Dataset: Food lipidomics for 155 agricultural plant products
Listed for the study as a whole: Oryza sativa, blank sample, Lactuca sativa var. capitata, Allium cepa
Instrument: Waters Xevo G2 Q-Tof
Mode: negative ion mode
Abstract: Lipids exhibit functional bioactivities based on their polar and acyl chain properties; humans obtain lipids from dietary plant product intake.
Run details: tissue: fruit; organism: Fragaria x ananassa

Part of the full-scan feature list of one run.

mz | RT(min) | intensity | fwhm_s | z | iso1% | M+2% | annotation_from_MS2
143.034 | 0.31 | 1.1e4 | 6 | - | - | - |
157.049 | 0.31 | 5.0e3 | 7 | - | - | - |
147.044 | 0.31 | 3.9e3 | 7 | 1 | 6 | - |
309.098 | 0.31 | 2.4e3 | 7 | - | - | - |
447.059 | 0.31 | 2.3e3 | 5 | - | - | - |
113.060 | 0.31 | 2.0e3 | 8 | - | - | - |
131.073 | 0.31 | 6.8e2 | 6 | - | - | - |
371.139 | 0.31 | 6.4e2 | 7 | - | - | - |
477.069 | 0.34 | 1.3e3 | 7 | 1 | 32 | - |
191.020 | 0.34 | 1.1e3 | 8 | - | - | - |
133.014 | 0.36 | 1.6e4 | 23 | - | - | - |
331.944 | 0.37 | 2.1e3 | 3 | - | - | - |
115.003 | 0.38 | 6.0e3 | 20 | 1 | 10 | - |
275.022 | 0.38 | 1.3e3 | 5 | - | - | - |
134.017 | 0.39 | 9.9e2 | 16 | - | - | - |
385.154 | 0.40 | 6.2e2 | 8 | - | - | - |
320.955 | 0.45 | 6.3e2 | 9 | - | - | - |
275.021 | 0.47 | 1.5e3 | 9 | - | - | - |
225.959 | 0.51 | 6.4e2 | 19 | - | - | - |
331.949 | 0.52 | 2.2e3 | 23 | - | - | - |
191.018 | 0.55 | 5.1e2 | 12 | - | - | - |
176.845 | 0.59 | 8.9e2 | 8 | - | - | - |
320.955 | 0.65 | 6.0e2 | 12 | - | - | - |
180.842 | 0.68 | 5.4e2 | 5 | - | - | - |
180.837 | 0.71 | 5.5e2 | 3 | - | - | - |
561.293 | 0.75 | 1.4e3 | 8 | - | - | - |
181.966 | 0.75 | 6.5e2 | 3 | - | - | - |
176.842 | 0.75 | 9.0e2 | 9 | - | - | - |
180.838 | 0.81 | 7.6e2 | 4 | - | - | - |
275.022 | 0.83 | 5.6e2 | 3 | - | - | - |
178.842 | 0.84 | 1.4e3 | 16 | - | - | - |
178.840 | 0.91 | 1.3e3 | 3 | - | - | - |
180.839 | 0.92 | 8.2e2 | 10 | - | - | - |
176.838 | 0.96 | 7.7e2 | 2 | - | - | - |
181.962 | 0.96 | 6.3e2 | 2 | - | - | - |
488.345 | 0.98 | 5.8e2 | 2 | - | - | - |
487.345 | 1.02 | 1.6e3 | 3 | - | - | - |
488.338 | 1.02 | 5.9e2 | 1 | - | - | - |
178.841 | 1.07 | 1.7e3 | 25 | - | - | - |
191.021 | 1.08 | 7.6e2 | 4 | - | - | - |
176.842 | 1.08 | 1.5e3 | 2 | - | - | - |
180.838 | 1.08 | 6.6e2 | 2 | - | - | - |
331.948 | 1.09 | 1.2e3 | 5 | - | - | - |
221.904 | 1.09 | 8.4e2 | 1 | - | - | - |
225.962 | 1.11 | 5.4e2 | 2 | - | - | - |
177.910 | 1.12 | 5.6e2 | 1 | - | - | - |
322.713 | 1.13 | 6.4e2 | 3 | - | - | - |
331.944 | 1.13 | 9.0e2 | 3 | - | - | - |
485.323 | 1.15 | 8.9e2 | 4 | - | - | - |
180.840 | 1.19 | 6.9e2 | 6 | - | - | - |
331.949 | 1.22 | 1.0e3 | 9 | - | - | - |
320.724 | 1.24 | 6.1e2 | 1 | - | - | - |
180.837 | 1.24 | 7.0e2 | 2 | - | - | - |
322.716 | 1.25 | 5.2e2 | 8 | - | - | - |
331.945 | 1.30 | 7.6e2 | 3 | - | - | - |
320.717 | 1.30 | 5.2e2 | 4 | - | - | - |
180.842 | 1.33 | 6.1e2 | 1 | - | - | - |
176.843 | 1.34 | 1.0e3 | 6 | - | - | - |
331.952 | 1.34 | 5.7e2 | 3 | - | - | - |
180.839 | 1.35 | 6.5e2 | 2 | - | - | - |
221.902 | 1.42 | 6.8e2 | 6 | - | - | - |
115.001 | 1.46 | 1.3e3 | 2 | - | - | - |
109.039 | 1.47 | 5.2e2 | 4 | - | - | - |
221.899 | 1.57 | 1.4e3 | 2 | - | - | - |
331.946 | 1.59 | 8.2e2 | 6 | - | - | - |
109.041 | 1.60 | 6.5e2 | 2 | - | - | - |
180.840 | 1.61 | 8.0e2 | 3 | - | - | - |
180.837 | 1.62 | 9.4e2 | 3 | - | - | - |
176.841 | 1.63 | 9.9e2 | 3 | - | - | - |
666.053 | 1.63 | 5.2e2 | 2 | - | - | - |
180.841 | 1.64 | 5.3e2 | 4 | - | - | - |
221.905 | 1.67 | 8.5e2 | 2 | - | - | - |
109.040 | 1.71 | 6.3e2 | 2 | - | - | - |
322.718 | 1.75 | 5.4e2 | 3 | - | - | - |
471.351 | 1.75 | 9.0e2 | 4 | - | - | - |
476.283 | 1.75 | 5.8e2 | 3 | - | - | - |
100.932 | 1.78 | 1.2e3 | 3 | - | - | - |
221.900 | 1.79 | 5.2e2 | 3 | - | - | - |
320.717 | 1.80 | 5.8e2 | 4 | - | - | - |
485.284 | 1.82 | 7.0e3 | 3 | 1 | 35 | 6 |
486.289 | 1.83 | 2.0e3 | 4 | 1 | 19 | - |
221.905 | 1.83 | 6.6e2 | 3 | - | - | - |
219.849 | 1.83 | 5.5e2 | 4 | - | - | - |
180.839 | 1.85 | 8.2e2 | 5 | - | - | - |
540.342 | 1.92 | 6.7e2 | 2 | - | - | - |
100.936 | 1.92 | 5.6e2 | 1 | - | - | - |
563.374 | 1.93 | 6.8e2 | 3 | 1 | 50 | - |
452.280 | 1.93 | 6.2e2 | 2 | - | - | - |
176.843 | 1.94 | 1.1e3 | 11 | - | - | - |
322.714 | 1.94 | 6.3e2 | 3 | - | - | - |
322.719 | 1.99 | 5.1e2 | 5 | - | - | - |
180.838 | 2.02 | 9.1e2 | 5 | - | - | - |
109.041 | 2.05 | 5.1e2 | 6 | - | - | - |
221.905 | 2.06 | 5.4e2 | 4 | - | - | - |
176.845 | 2.13 | 8.9e2 | 7 | - | - | - |
219.845 | 2.13 | 7.4e2 | 2 | - | - | - |
180.839 | 2.14 | 7.8e2 | 12 | - | - | - |
100.933 | 2.15 | 1.0e3 | 6 | - | - | - |
115.005 | 2.15 | 8.9e2 | 4 | - | - | - |
698.391 | 2.15 | 8.8e2 | 6 | - | - | - |
610.374 | 2.18 | 1.2e4 | 5 | 1 | 33 | 7 |
550.353 | 2.18 | 2.0e3 | 4 | - | - | - |
627.361 | 2.18 | 8.6e2 | 7 | - | - | - |
180.843 | 2.29 | 7.2e2 | 3 | - | - | - |
178.842 | 2.30 | 1.8e3 | 15 | - | - | - |
158.976 | 2.31 | 5.8e2 | 4 | - | - | - |
221.902 | 2.34 | 5.5e2 | 4 | - | - | - |
455.356 | 2.35 | 1.0e3 | 2 | - | - | - |
180.839 | 2.36 | 7.5e2 | 9 | - | - | - |
200.856 | 2.37 | 5.2e2 | 1 | - | - | - |
158.975 | 2.39 | 6.2e2 | 3 | - | - | - |
133.015 | 2.39 | 1.9e3 | 2 | 1 | 9 | - |
219.849 | 2.39 | 5.9e2 | 1 | - | - | - |
176.843 | 2.42 | 1.2e3 | 28 | - | - | - |
221.839 | 2.44 | 5.3e2 | 3 | - | - | - |
322.714 | 2.48 | 5.2e2 | 4 | - | - | - |
115.003 | 2.49 | 7.9e2 | 9 | - | - | - |
180.838 | 2.50 | 8.3e2 | 4 | - | - | - |
158.976 | 2.53 | 6.3e2 | 3 | - | - | - |
100.936 | 2.54 | 7.0e2 | 3 | - | - | - |
680.379 | 2.59 | 1.2e3 | 4 | 1 | 62 | - |
653.371 | 2.59 | 5.1e2 | 2 | - | - | - |
617.385 | 2.60 | 1.6e4 | 3 | 1 | 44 | 15 | C39H53O6-
180.840 | 2.61 | 6.8e2 | 5 | - | - | - |
158.976 | 2.67 | 6.2e2 | 7 | - | - | - |
279.231 | 2.68 | 6.7e2 | 3 | - | - | - |
219.846 | 2.68 | 7.6e2 | 2 | - | - | - |
176.840 | 2.71 | 9.9e2 | 2 | - | - | - |
219.848 | 2.73 | 6.6e2 | 1 | - | - | - |
178.842 | 2.75 | 2.0e3 | 54 | - | - | - |
115.002 | 2.76 | 1.3e3 | 2 | - | - | - |
176.844 | 2.76 | 1.2e3 | 8 | - | - | - |
144.878 | 2.79 | 6.4e2 | 2 | - | - | - |
617.379 | 2.79 | 5.4e2 | 3 | - | - | - |
322.714 | 2.80 | 7.6e2 | 2 | - | - | - |
158.979 | 2.89 | 6.7e2 | 3 | - | - | - |
601.390 | 2.89 | 1.3e3 | 3 | - | - | - |
180.840 | 2.89 | 8.8e2 | 15 | - | - | - |
219.848 | 2.89 | 6.1e2 | 4 | - | - | - |
255.233 | 2.91 | 5.7e2 | 3 | - | - | - |
191.019 | 2.95 | 5.1e2 | 2 | - | - | - |
115.004 | 2.98 | 6.8e2 | 3 | - | - | - |
158.975 | 2.99 | 5.8e2 | 3 | - | - | - |
180.839 | 3.00 | 6.1e2 | 4 | - | - | - |
115.005 | 3.04 | 6.0e2 | 2 | - | - | - |
180.839 | 3.11 | 8.5e2 | 2 | - | - | - |
197.805 | 3.12 | 5.6e2 | 2 | - | - | - |
734.474 | 3.14 | 8.8e2 | 2 | 1 | 47 | - |
158.977 | 3.14 | 8.2e2 | 5 | - | - | - |
735.464 | 3.16 | 6.1e2 | 3 | - | - | - |
619.420 | 3.17 | 1.2e4 | 4 | 1 | 44 | 9 |
609.392 | 3.17 | 2.5e3 | 4 | 1 | 40 | 25 |
180.839 | 3.17 | 7.2e2 | 5 | - | - | - |
158.972 | 3.18 | 8.8e2 | 4 | - | - | - |
100.934 | 3.22 | 1.2e3 | 14 | - | - | - |
176.843 | 3.22 | 1.2e3 | 16 | - | - | - |
837.486 | 3.22 | 1.1e3 | 3 | - | - | - |
158.975 | 3.22 | 8.8e2 | 2 | - | - | - |
853.487 | 3.23 | 2.6e3 | 3 | 1 | 58 | 14 |
803.474 | 3.25 | 5.8e2 | 3 | - | - | - |
180.840 | 3.27 | 7.2e2 | 9 | - | - | - |
607.422 | 3.27 | 1.4e3 | 3 | - | - | - |
961.685 | 3.29 | 9.5e2 | 3 | - | - | - |
115.004 | 3.32 | 6.0e2 | 5 | - | - | - |
176.843 | 3.32 | 9.8e2 | 17 | - | - | - |
736.493 | 3.33 | 4.2e3 | 4 | 1 | 49 | 16 |
765.466 | 3.34 | 1.2e3 | 3 | 1 | 34 | - |
109.041 | 3.38 | 6.5e2 | 5 | - | - | - |
840.498 | 3.38 | 5.1e2 | 4 | - | - | - |
621.437 | 3.39 | 2.1e4 | 4 | 1 | 43 | 11 |
855.502 | 3.41 | 6.3e3 | 4 | 1 | 53 | 24 | PI 36:5, C45H77O13P [M-H]-
611.403 | 3.41 | 3.6e3 | 5 | 1 | 45 | 45 |
158.975 | 3.41 | 9.9e2 | 10 | - | - | - |
738.506 | 3.49 | 7.5e3 | 4 | 1 | 42 | 12 | C41H74NO8P [M-H]-
767.489 | 3.49 | 1.9e3 | 4 | 1 | 50 | - |
816.505 | 3.51 | 1.4e3 | 5 | - | - | - |
999.570 | 3.51 | 6.5e2 | 3 | - | - | - |
1095.561 | 3.51 | 6.2e2 | 3 | - | - | - |
115.001 | 3.51 | 5.6e2 | 8 | - | - | - |
981.581 | 3.53 | 1.2e4 | 5 | 1 | 61 | 16 |
935.573 | 3.53 | 1.6e3 | 4 | 1 | 58 | - |
831.502 | 3.54 | 5.5e4 | 5 | 1 | 49 | 14 | PI 34:3, C43H77O13P [M-H]-
931.430 | 3.54 | 1.8e3 | 5 | 1 | 45 | 28 |
929.466 | 3.56 | 1.6e3 | 2 | 1 | 44 | - |
857.518 | 3.59 | 7.6e3 | 4 | 1 | 53 | - | PI 36:4, C45H79O13P [M-H]-
133.014 | 3.59 | 1.1e3 | 6 | - | - | - |
355.323 | 3.61 | 1.7e3 | 4 | - | - | - |
839.524 | 3.61 | 9.7e2 | 4 | - | - | - |
762.508 | 3.61 | 7.8e2 | 5 | - | - | - |
111.008 | 3.61 | 6.8e2 | 7 | - | - | - |
822.527 | 3.62 | 1.4e4 | 6 | 1 | 48 | - | PC 36:6, C44H76NO8P [M+HCOO]-
734.478 | 3.64 | 9.3e3 | 4 | 1 | 43 | - | PE 36:6, C41H70NO8P [M-H]-
745.491 | 3.64 | 2.9e3 | 4 | 1 | 17 | - |
756.483 | 3.64 | 7.4e2 | 6 | 1 | 76 | - |
812.500 | 3.64 | 5.4e2 | 6 | - | - | - |
841.468 | 3.64 | 5.2e2 | 5 | - | - | - |
743.486 | 3.66 | 2.4e4 | 4 | - | - | - | PG 34:3, C40H73O10P [M-H]-
693.467 | 3.66 | 5.6e2 | 3 | - | - | - |
763.505 | 3.66 | 5.1e2 | 4 | - | - | - |
684.461 | 3.67 | 1.7e3 | 3 | 1 | 59 | - |
776.552 | 3.67 | 1.2e3 | 4 | - | - | - |
772.511 | 3.67 | 7.8e2 | 6 | - | - | - |
769.498 | 3.68 | 2.3e3 | 4 | - | - | - |
845.527 | 3.68 | 6.5e2 | 7 | - | - | - |
983.597 | 3.71 | 1.4e3 | 3 | - | - | - |
180.839 | 3.71 | 7.7e2 | 5 | - | - | - |
447.349 | 3.71 | 5.2e2 | 3 | - | - | - |
833.516 | 3.72 | 6.7e4 | 5 | 1 | 46 | 14 | PI 34:2, C43H79O13P [M-H]-
931.482 | 3.72 | 1.5e3 | 3 | - | - | - |
934.452 | 3.72 | 1.3e3 | 3 | - | - | - |
901.510 | 3.73 | 5.8e2 | 4 | - | - | - |
798.535 | 3.75 | 7.0e2 | 7 | 1 | 61 | - |
810.498 | 3.76 | 8.2e2 | 5 | - | - | - |
758.541 | 3.79 | 2.4e4 | 6 | - | - | - | C41H76NO11-
819.525 | 3.79 | 1.4e4 | 6 | 1 | 48 | 14 |
775.531 | 3.79 | 5.1e3 | 6 | - | - | - |
748.513 | 3.79 | 3.9e3 | 8 | 1 | 46 | 32 |
714.545 | 3.79 | 1.7e3 | 6 | - | - | - |
824.544 | 3.81 | 3.4e4 | 8 | 1 | 46 | 16 | PC 36:5, C44H78NO8P [M+HCOO]-
369.336 | 3.81 | 9.7e2 | 7 | - | - | - |
180.842 | 3.81 | 6.4e2 | 20 | - | - | - |
739.507 | 3.81 | 5.8e2 | 6 | - | - | - |
736.492 | 3.84 | 2.4e4 | 6 | 1 | 48 | - | PE 36:5, C41H72NO8P [M-H]-
745.501 | 3.84 | 2.1e4 | 6 | 1 | 42 | 10 | PG 34:2, C40H75O10P [M-H]-
764.528 | 3.84 | 1.3e3 | 10 | 1 | 71 | - |
1516.031 | 3.84 | 7.5e2 | 6 | 1 | 105 | 78 |
859.534 | 3.87 | 6.6e3 | 6 | 1 | 54 | 11 |
774.527 | 3.87 | 1.3e3 | 8 | - | - | - |
814.524 | 3.89 | 9.1e2 | 7 | - | - | - |
960.604 | 3.89 | 8.6e2 | 4 | - | - | - |
847.533 | 3.89 | 7.1e2 | 7 | - | - | - |
693.457 | 3.90 | 5.7e2 | 5 | - | - | - |
835.537 | 3.92 | 1.0e4 | 4 | 1 | 49 | 17 | PI 34:1, C43H81O13P [M-H]-
985.608 | 3.92 | 8.9e2 | 4 | - | - | - |
784.518 | 3.93 | 2.9e3 | 6 | 1 | 35 | 24 |
760.558 | 3.93 | 9.8e2 | 2 | - | - | - |
800.544 | 3.95 | 2.8e4 | 6 | 1 | 46 | 14 | PC 34:3, C42H78NO8P [M+HCOO]-
721.503 | 3.95 | 2.6e3 | 4 | - | - | - |
814.563 | 3.95 | 7.0e2 | 6 | - | - | - |
821.546 | 3.97 | 1.8e3 | 4 | 1 | 57 | 14 |
1469.040 | 3.97 | 9.4e2 | 7 | - | - | - |
1582.110 | 3.97 | 6.6e2 | 6 | - | - | - |
826.562 | 4.00 | 3.4e4 | 9 | 1 | 52 | 14 |
712.493 | 4.00 | 3.2e4 | 6 | 1 | 52 | 10 | PE 34:3, C39H72NO8P [M-H]-
383.354 | 4.00 | 6.3e3 | 6 | - | - | - |
766.539 | 4.00 | 1.6e3 | 10 | - | - | - |
861.549 | 4.02 | 5.8e3 | 9 | 1 | 47 | - |
747.522 | 4.02 | 4.4e3 | 8 | - | - | - |
1494.058 | 4.02 | 1.3e3 | 6 | 1 | 107 | 39 |
738.509 | 4.05 | 3.2e4 | 6 | 1 | 48 | 13 | PE 36:4, C41H74NO8P [M-H]-
861.556 | 4.05 | 5.7e3 | 9 | 1 | 47 | - |
1520.066 | 4.05 | 1.1e3 | 6 | - | - | - |
1478.017 | 4.05 | 8.2e2 | 7 | - | - | - |
1522.080 | 4.06 | 7.3e2 | 4 | - | - | - |
767.549 | 4.08 | 7.5e2 | 7 | - | - | - |
100.932 | 4.08 | 5.9e2 | 8 | - | - | - |
816.537 | 4.09 | 7.1e2 | 9 | - | - | - |
475.379 | 4.10 | 1.1e3 | 4 | - | - | - |
776.543 | 4.13 | 5.7e2 | 4 | 1 | 65 | - |
726.506 | 4.13 | 5.1e2 | 5 | - | - | - |
786.533 | 4.13 | 2.3e3 | 5 | 1 | 40 | - |
773.530 | 4.14 | 1.7e3 | 3 | - | - | - |
764.525 | 4.14 | 6.2e2 | 3 | - | - | - |
109.041 | 4.14 | 5.8e2 | 15 | - | - | - |
788.563 | 4.14 | 5.2e2 | 10 | - | - | - |
1560.127 | 4.17 | 9.3e2 | 4 | - | - | - |
814.560 | 4.17 | 7.3e2 | 4 | - | - | - |
742.537 | 4.18 | 2.3e3 | 3 | 1 | 41 | - |
802.561 | 4.19 | 3.5e4 | 7 | 1 | 50 | 14 |
714.509 | 4.21 | 6.3e4 | 6 | 1 | 46 | 10 | PE 34:2, C39H74NO8P [M-H]-
1430.023 | 4.21 | 2.9e3 | 5 | 1 | 95 | 49 |
1472.076 | 4.21 | 2.5e3 | 6 | 1 | 125 | - |
823.556 | 4.21 | 1.1e3 | 5 | 1 | 70 | - |
1561.119 | 4.21 | 7.0e2 | 5 | 1 | 75 | - |
828.575 | 4.26 | 1.8e4 | 10 | 1 | 49 | 14 |
768.554 | 4.26 | 9.2e2 | 10 | - | - | - |
863.564 | 4.26 | 8.0e2 | 6 | - | - | - |
1498.093 | 4.26 | 7.6e2 | 6 | 1 | 130 | 47 |
828.579 | 4.29 | 1.7e4 | 12 | 1 | 51 | 15 |
740.525 | 4.29 | 8.7e3 | 7 | 1 | 37 | - | PE 36:3, C41H76NO8P [M-H]-
812.546 | 4.32 | 3.7e3 | 7 | - | - | - |
812.554 | 4.33 | 2.7e3 | 8 | - | - | - |
819.552 | 4.33 | 7.6e2 | 14 | - | - | - |
176.843 | 4.34 | 9.5e2 | 30 | - | - | - |
845.561 | 4.34 | 6.9e2 | 11 | - | - | - |
1577.120 | 4.34 | 5.7e2 | 4 | - | - | - |
818.550 | 4.35 | 8.3e2 | 9 | - | - | - |
820.563 | 4.35 | 8.3e2 | 5 | - | - | - |
180.840 | 4.35 | 7.3e2 | 12 | - | - | - |
443.354 | 4.39 | 2.4e3 | 5 | - | - | - |
845.577 | 4.39 | 6.1e2 | 3 | - | - | - |
728.526 | 4.41 | 8.8e2 | 4 | - | - | - |
1261.731 | 4.42 | 6.2e2 | 8 | - | - | - |
669.449 | 4.42 | 8.0e2 | 4 | - | - | - |
766.546 | 4.42 | 5.2e2 | 7 | - | - | - |
411.387 | 4.43 | 6.7e2 | 4 | - | - | - |
800.556 | 4.43 | 6.3e2 | 8 | - | - | - |
629.863 | 4.44 | 5.2e2 | 5 | 2 | 60 | - |
818.538 | 4.44 | 5.2e2 | 3 | - | - | - |
158.976 | 4.45 | 5.8e2 | 3 | - | - | - |
100.932 | 4.46 | 5.7e2 | 10 | - | - | - |
716.528 | 4.48 | 4.0e3 | 5 | 1 | 39 | - |
804.579 | 4.49 | 1.1e4 | 8 | 1 | 48 | 16 |
794.553 | 4.49 | 8.4e2 | 8 | - | - | - |
744.559 | 4.51 | 7.7e2 | 7 | - | - | - |
529.427 | 4.51 | 7.2e2 | 5 | - | - | - |
718.522 | 4.51 | 6.0e2 | 4 | - | - | - |
100.935 | 4.51 | 5.2e2 | 6 | - | - | - |
784.556 | 4.52 | 1.3e3 | 5 | 1 | 55 | - |
1260.732 | 4.52 | 9.1e2 | 8 | - | - | - |
784.546 | 4.52 | 1.5e3 | 3 | - | - | - |
114.999 | 4.52 | 5.4e2 | 3 | - | - | - |
691.445 | 4.52 | 5.4e2 | 4 | - | - | - |
814.565 | 4.53 | 3.1e3 | 7 | 1 | 43 | 19 |
503.412 | 4.53 | 2.1e3 | 4 | - | - | - |
821.566 | 4.53 | 1.0e3 | 12 | 1 | 39 | - |
529.438 | 4.53 | 6.4e2 | 4 | - | - | - |
504.414 | 4.56 | 6.9e2 | 2 | - | - | - |
796.551 | 4.56 | 6.9e2 | 3 | - | - | - |
822.574 | 4.56 | 7.3e2 | 5 | - | - | - |
1502.110 | 4.58 | 6.4e2 | 1 | - | - | - |
826.563 | 4.58 | 8.4e2 | 6 | - | - | - |
671.466 | 4.58 | 6.5e2 | 12 | - | - | - |
109.040 | 4.58 | 5.5e2 | 13 | - | - | - |
820.571 | 4.59 | 6.3e2 | 7 | - | - | - |
133.014 | 4.60 | 1.5e3 | 17 | - | - | - |
742.542 | 4.61 | 9.2e3 | 5 | 1 | 47 | 16 |
830.594 | 4.64 | 6.4e3 | 13 | - | - | - | PC 36:2, C44H84NO8P [M+HCOO]-
847.582 | 4.65 | 8.3e2 | 13 | 1 | 50 | - |
918.606 | 4.67 | 6.4e2 | 6 | - | - | - |
831.598 | 4.67 | 4.0e3 | 13 | - | - | - |
669.453 | 4.68 | 6.5e2 | 8 | - | - | - |
581.527 | 4.68 | 3.3e3 | 3 | - | - | - |
115.003 | 4.68 | 7.1e2 | 2 | - | - | - |
768.550 | 4.68 | 5.8e2 | 6 | - | - | - |
598.524 | 4.69 | 7.8e2 | 3 | - | - | - |
696.479 | 4.70 | 6.0e2 | 3 | - | - | - |
144.879 | 4.70 | 5.2e2 | 3 | - | - | - |
178.842 | 4.70 | 1.9e3 | 50 | - | - | - |
582.528 | 4.70 | 1.4e3 | 5 | - | - | - |
598.514 | 4.70 | 8.7e2 | 2 | 1 | 57 | - |
820.560 | 4.70 | 8.1e2 | 11 | 1 | 56 | - |
832.604 | 4.71 | 1.6e3 | 9 | - | - | - |
828.571 | 4.72 | 8.7e2 | 6 | - | - | - |
848.569 | 4.72 | 7.9e2 | 1 | - | - | - |
841.586 | 4.72 | 6.7e2 | 6 | - | - | - |
697.466 | 4.73 | 5.6e2 | 3 | - | - | - |
814.555 | 4.74 | 9.2e2 | 4 | - | - | - |
693.451 | 4.74 | 5.5e2 | 2 | - | - | - |
180.839 | 4.75 | 8.3e2 | 11 | - | - | - |
800.551 | 4.76 | 5.7e2 | 1 | - | - | - |
831.592 | 4.76 | 2.1e3 | 4 | - | - | - |
815.569 | 4.76 | 5.2e2 | 2 | - | - | - |
158.974 | 4.77 | 1.1e3 | 3 | - | - | - |
109.041 | 4.77 | 5.9e2 | 5 | - | - | - |
840.577 | 4.77 | 9.4e2 | 8 | - | - | - |
695.468 | 4.77 | 1.6e3 | 14 | - | - | - |
774.603 | 4.77 | 8.8e2 | 5 | 1 | 56 | - |
769.552 | 4.81 | 1.2e3 | 3 | 1 | 46 | - |
768.555 | 4.81 | 2.6e3 | 5 | 1 | 48 | - |
805.574 | 4.81 | 6.3e2 | 2 | - | - | - |
860.649 | 4.82 | 2.1e3 | 3 | 1 | 59 | 16 |
850.618 | 4.82 | 1.4e3 | 4 | 1 | 59 | - |
100.935 | 4.82 | 9.2e2 | 3 | - | - | - |
804.567 | 4.82 | 6.1e2 | 4 | - | - | - |
860.643 | 4.82 | 1.9e3 | 5 | 1 | 68 | 18 |
814.641 | 4.82 | 9.6e2 | 4 | 1 | 67 | 22 |
974.615 | 4.82 | 7.6e2 | 3 | 1 | 90 | - |
853.614 | 4.83 | 6.9e2 | 2 | - | - | - |
852.621 | 4.83 | 7.8e2 | 3 | - | - | - |
877.636 | 4.84 | 1.2e3 | 5 | - | - | - |
180.837 | 4.85 | 7.5e2 | 3 | - | - | - |
471.384 | 4.88 | 2.2e4 | 5 | 1 | 31 | 7 |
814.561 | 4.88 | 5.2e2 | 6 | - | - | - |
802.559 | 4.89 | 5.5e2 | 5 | - | - | - |
176.844 | 4.90 | 1.4e3 | 21 | - | - | - |
830.590 | 4.90 | 9.5e2 | 7 | - | - | - |
744.551 | 4.94 | 5.4e2 | 2 | - | - | - |
695.456 | 4.97 | 8.9e2 | 2 | - | - | - |
833.621 | 4.99 | 7.4e2 | 2 | - | - | - |
620.462 | 4.99 | 5.4e2 | 3 | - | - | - |
903.655 | 5.00 | 6.6e2 | 2 | - | - | - |
696.470 | 5.00 | 5.2e2 | 3 | - | - | - |
594.431 | 5.00 | 5.1e2 | 2 | - | - | - |
557.458 | 5.00 | 3.6e3 | 5 | 1 | 44 | - |
842.597 | 5.00 | 8.1e2 | 4 | 1 | 82 | - |
531.438 | 5.01 | 1.3e3 | 3 | - | - | - |
832.607 | 5.01 | 1.2e3 | 6 | - | - | - |
180.839 | 5.01 | 8.2e2 | 4 | - | - | - |
531.444 | 5.01 | 1.5e3 | 4 | - | - | - |
671.468 | 5.01 | 1.1e3 | 4 | 1 | 52 | - |
669.450 | 5.01 | 7.0e2 | 12 | - | - | - |
693.447 | 5.01 | 6.6e2 | 2 | 1 | 53 | - |
695.466 | 5.02 | 8.8e2 | 16 | - | - | - |
830.600 | 5.03 | 6.9e2 | 3 | - | - | - |
988.628 | 5.04 | 5.6e2 | 3 | - | - | - |
891.655 | 5.04 | 1.1e3 | 4 | - | - | - |
828.659 | 5.05 | 1.0e3 | 2 | - | - | - |
864.635 | 5.06 | 1.0e3 | 3 | 1 | 56 | - |
892.657 | 5.06 | 7.5e2 | 3 | - | - | - |
